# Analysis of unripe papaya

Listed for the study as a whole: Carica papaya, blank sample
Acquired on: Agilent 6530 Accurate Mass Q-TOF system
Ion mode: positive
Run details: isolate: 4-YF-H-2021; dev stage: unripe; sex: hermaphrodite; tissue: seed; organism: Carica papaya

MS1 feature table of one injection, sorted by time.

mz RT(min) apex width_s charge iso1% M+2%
153.032 6.09 1.4e3 9 - - -
128.951 6.10 1.3e3 6 - - -
129.024 6.10 1.2e3 2 - - -
272.187 6.10 1.2e3 3 - - -
182.979 6.13 1.6e3 11 - - -
158.001 6.15 1.7e3 10 - - -
182.974 6.17 1.4e3 2 - - -
153.032 6.17 1.2e3 14 - - -
143.000 6.19 2.6e3 29 - - -
168.049 6.23 3.6e3 37 - - -
223.987 6.28 1.3e3 21 - - -
129.021 6.31 1.4e3 14 - - -
158.000 6.32 1.9e3 10 - - -
151.951 6.34 2.1e3 2 - - -
182.981 6.34 1.4e3 3 - - -
223.991 6.34 1.3e3 2 - - -
182.976 6.38 1.8e3 7 - - -
153.949 6.39 1.4e3 17 - - -
68.982 6.43 1.2e3 17 - - -
168.049 6.44 3.8e3 15 - - -
152.036 6.44 1.6e3 24 - - -
232.979 6.46 1.3e3 6 - - -
153.030 6.47 1.2e3 2 - - -
151.949 6.47 2.2e3 41 - - -
66.019 6.48 1.4e3 7 - - -
157.999 6.49 1.7e3 5 - - -
153.034 6.50 1.2e3 12 - - -
129.021 6.52 1.4e3 16 - - -
152.038 6.53 1.4e3 6 - - -
128.951 6.54 1.2e3 21 - - -
149.952 6.57 3.6e3 59 - - -
182.977 6.58 1.7e3 3 - - -
185.064 6.58 1.3e3 22 - - -
182.981 6.58 1.8e3 7 - - -
223.989 6.60 1.5e3 8 - - -
84.959 6.61 3.6e3 352 - - -
96.961 6.61 1.8e3 126 - - -
220.116 6.62 2.5e3 4 - - -
143.000 6.63 2.3e3 2 - - -
128.024 6.63 1.6e3 35 - - -
182.977 6.67 1.6e3 4 - - -
140.956 6.69 1.3e3 6 - - -
223.989 6.71 1.2e3 6 - - -
175.975 6.71 1.2e3 11 - - -
182.980 6.73 1.6e3 3 - - -
153.951 6.75 1.3e3 4 - - -
182.978 6.77 1.8e3 4 - - -
223.987 6.80 1.3e3 14 - - -
152.034 6.80 1.4e3 5 - - -
153.948 6.81 1.5e3 4 - - -
158.001 6.84 2.1e3 19 - - -
153.948 6.86 1.4e3 5 - - -
151.948 6.86 2.0e3 14 - - -
219.131 6.87 2.2e3 8 - - -
182.980 6.87 1.4e3 3 - - -
122.963 6.88 1.6e3 18 - - -
152.036 6.88 1.4e3 17 - - -
168.049 6.92 3.7e3 24 - - -
137.022 6.93 1.5e3 12 - - -
168.052 6.94 3.7e3 4 - - -
153.950 6.94 1.3e3 2 - - -
122.965 6.95 1.2e3 2 - - -
334.110 6.97 1.8e3 13 - - -
178.021 6.98 1.2e3 11 - - -
129.021 6.98 1.2e3 6 - - -
128.025 6.99 1.7e3 20 - - -
157.999 7.00 1.6e3 3 - - -
170.037 7.01 1.9e3 10 - - -
155.033 7.02 2.3e3 14 - - -
158.002 7.03 1.7e3 6 - - -
223.985 7.06 1.2e3 2 - - -
66.019 7.06 1.5e3 3 - - -
153.948 7.07 1.3e3 10 - - -
153.031 7.09 1.3e3 7 - - -
111.009 7.09 3.1e3 127 - - -
130.965 7.11 1.8e3 83 - - -
182.980 7.11 1.7e3 3 - - -
152.034 7.12 1.5e3 5 - - -
182.977 7.12 1.5e3 1 - - -
232.982 7.14 1.3e3 4 - - -
122.966 7.14 1.3e3 3 - - -
157.999 7.14 1.4e3 5 - - -
122.964 7.17 1.6e3 21 - - -
153.035 7.17 1.2e3 4 - - -
130.963 7.19 1.7e3 3 - - -
143.001 7.19 2.9e3 69 - - -
153.949 7.20 1.3e3 8 - - -
158.002 7.23 1.9e3 6 - - -
112.006 7.23 2.7e3 282 - - -
152.037 7.28 1.5e3 9 - - -
153.033 7.29 1.3e3 22 - - -
223.990 7.30 1.3e3 2 - - -
232.978 7.30 1.3e3 27 - - -
130.966 7.31 1.9e3 24 - - -
182.979 7.31 2.0e3 11 - - -
158.003 7.31 1.7e3 6 - - -
133.066 7.31 1.2e3 7 - - -
129.022 7.32 1.2e3 11 - - -
149.952 7.33 3.4e3 77 - - -
182.981 7.34 1.8e3 1 - - -
223.987 7.34 1.5e3 6 - - -
128.024 7.36 1.5e3 37 - - -
152.038 7.36 1.2e3 3 - - -
182.979 7.37 1.8e3 12 - - -
133.066 7.37 1.4e3 12 - - -
129.019 7.38 1.2e3 4 - - -
158.002 7.44 1.7e3 14 - - -
922.010 7.45 1.3e3 24 - - -
128.951 7.45 1.5e3 46 - - -
68.982 7.47 1.2e3 9 - - -
153.948 7.47 1.7e3 14 - - -
223.988 7.50 1.2e3 11 - - -
168.049 7.51 3.8e3 99 - - -
129.020 7.52 1.3e3 2 - - -
129.023 7.53 1.3e3 3 - - -
223.992 7.53 1.3e3 2 - - -
182.982 7.53 1.8e3 2 - - -
152.036 7.53 1.6e3 20 - - -
149.045 7.53 1.4e3 3 - - -
153.948 7.58 1.3e3 4 - - -
260.157 7.59 1.3e3 4 - - -
182.975 7.61 1.5e3 1 - - -
122.963 7.61 1.5e3 5 - - -
158.003 7.64 1.8e3 3 - - -
232.980 7.64 1.2e3 18 - - -
152.038 7.65 1.2e3 2 - - -
153.032 7.65 1.3e3 25 - - -
130.965 7.65 1.6e3 16 - - -
182.977 7.65 1.4e3 3 - - -
232.982 7.66 1.3e3 3 - - -
175.975 7.67 1.3e3 11 - - -
153.949 7.68 1.8e3 13 - - -
158.000 7.70 1.8e3 3 - - -
129.021 7.72 1.5e3 23 - - -
182.981 7.72 2.0e3 3 - - -
128.951 7.75 1.5e3 22 - - -
182.977 7.77 1.5e3 2 - - -
158.001 7.79 1.8e3 19 - - -
151.949 7.79 2.3e3 89 - - -
182.980 7.80 1.8e3 1 - - -
223.986 7.82 1.4e3 13 - - -
130.968 7.84 1.8e3 2 - - -
133.066 7.84 1.2e3 28 - - -
182.979 7.86 1.9e3 14 - - -
152.036 7.87 1.6e3 13 - - -
142.961 7.88 1.2e3 4 - - -
152.037 7.88 1.5e3 2 - - -
128.950 7.89 1.2e3 8 - - -
232.978 7.92 1.3e3 18 - - -
128.024 7.98 1.6e3 52 - - -
130.965 7.99 1.9e3 58 - - -
152.035 7.99 1.3e3 6 - - -
153.031 7.99 1.2e3 10 - - -
153.946 7.99 1.5e3 5 - - -
223.988 8.00 1.2e3 5 - - -
149.953 8.01 3.1e3 5 - - -
168.051 8.02 3.7e3 5 - - -
153.949 8.05 1.9e3 24 - - -
128.953 8.05 1.2e3 4 - - -
152.034 8.06 1.4e3 3 - - -
182.977 8.07 1.7e3 2 - - -
130.964 8.08 1.3e3 3 - - -
182.978 8.09 1.5e3 3 - - -
264.131 8.09 1.3e3 3 - - -
149.043 8.11 1.4e3 9 - - -
152.037 8.11 1.5e3 1 - - -
128.951 8.14 1.4e3 44 - - -
203.138 8.16 1.7e3 13 - - -
223.986 8.18 1.5e3 3 - - -
153.032 8.18 1.4e3 4 - - -
264.132 8.21 2.0e3 9 - - -
149.951 8.23 3.3e3 49 - - -
158.001 8.25 1.9e3 26 - - -
182.978 8.26 1.7e3 8 - - -
233.146 8.27 1.3e3 9 - - -
264.131 8.28 1.6e3 7 - - -
149.043 8.28 1.3e3 12 - - -
153.030 8.28 1.4e3 8 - - -
223.988 8.31 1.2e3 5 - - -
233.150 8.31 1.2e3 3 - - -
232.977 8.32 1.4e3 7 - - -
152.035 8.34 1.6e3 18 - - -
182.976 8.37 1.7e3 4 - - -
96.961 8.37 1.5e3 18 - - -
223.986 8.38 1.3e3 11 - - -
182.980 8.40 1.9e3 4 - - -
158.001 8.40 1.9e3 34 - - -
143.000 8.42 2.8e3 48 - - -
348.125 8.43 2.0e3 3 - - -
129.021 8.43 1.3e3 11 - - -
152.036 8.46 1.4e3 5 - - -
149.044 8.50 1.2e3 20 - - -
182.980 8.51 1.5e3 4 - - -
175.975 8.53 1.2e3 6 - - -
152.035 8.54 1.5e3 4 - - -
133.065 8.54 1.4e3 8 - - -
169.049 8.56 2.5e3 11 - - -
185.064 8.56 1.2e3 1 - - -
140.954 8.58 1.2e3 12 - - -
223.989 8.59 1.4e3 9 - - -
